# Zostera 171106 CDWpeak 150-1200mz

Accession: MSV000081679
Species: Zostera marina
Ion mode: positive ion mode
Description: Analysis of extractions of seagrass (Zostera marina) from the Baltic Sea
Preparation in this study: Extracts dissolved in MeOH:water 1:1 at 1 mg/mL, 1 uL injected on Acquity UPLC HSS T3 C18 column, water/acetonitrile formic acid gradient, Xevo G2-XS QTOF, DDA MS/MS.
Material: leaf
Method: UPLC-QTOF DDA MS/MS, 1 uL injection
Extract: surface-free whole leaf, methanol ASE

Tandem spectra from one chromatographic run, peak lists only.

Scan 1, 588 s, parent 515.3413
172.1171|999 217.0510|108 244.0444|108
258.1512|104 324.9737|99 332.1726|166
355.0964|120 365.9272|108 372.2614|162
507.5798|199

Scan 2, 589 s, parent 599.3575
165.0911|317 203.1421|117 211.1495|46
221.1536|999 222.1579|123 247.1683|190
287.2035|107 299.1991|55 391.2642|54
427.2867|79

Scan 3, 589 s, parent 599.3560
165.0904|313 203.1426|181 221.1524|999
222.1565|98 247.1708|141 287.2018|88
299.2009|45 365.2516|50 391.2632|63
427.2794|62

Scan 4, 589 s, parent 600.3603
165.0905|376 203.1423|144 221.1532|999
222.1581|163 247.1702|175 287.2022|132
299.2045|52 391.2626|82 427.2778|68
427.2976|51

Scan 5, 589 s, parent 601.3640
165.0896|286 181.1185|87 203.1381|95
204.1528|86 221.1532|999 222.1576|585
287.2069|111 392.2702|87 420.2956|101
427.2857|82

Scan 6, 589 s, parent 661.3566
163.1053|424 163.1125|663 165.0825|345
181.1222|999 181.1310|396 203.1420|371
207.1408|665 209.1530|386 221.1562|604
382.2486|635

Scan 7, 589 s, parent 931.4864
347.0891|234 653.3256|999 654.3371|263
654.3596|214 681.3336|621 681.3588|816
681.3817|639 682.3494|978 683.3738|229
770.5181|210

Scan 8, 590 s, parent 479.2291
184.1297|387 207.1246|391 221.1389|426
237.0906|531 253.1568|643 257.1407|384
286.1919|999 312.2161|412 433.2899|813
434.2967|349

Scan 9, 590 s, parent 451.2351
151.0761|573 185.1328|524 201.1224|573
217.1243|953 231.1397|553 273.1855|840
274.1917|641 301.1674|553 312.2122|981
314.2283|999

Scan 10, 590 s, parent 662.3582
163.1083|999 163.1178|304 203.1467|403
227.1874|199 287.2061|185 407.2636|218
410.2905|292 495.2775|204 517.3119|292
569.3574|338

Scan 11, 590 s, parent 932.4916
283.2582|787 311.3035|634 491.2731|552
519.3008|414 653.3160|773 653.3542|206
681.3328|443 681.3560|999 682.3307|272
682.3530|286

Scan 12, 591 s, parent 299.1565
151.0743|138 228.1369|133 232.1500|114
234.1350|160 241.1436|114 241.1645|209
243.1389|187 262.1651|182 271.1667|999
272.1782|141
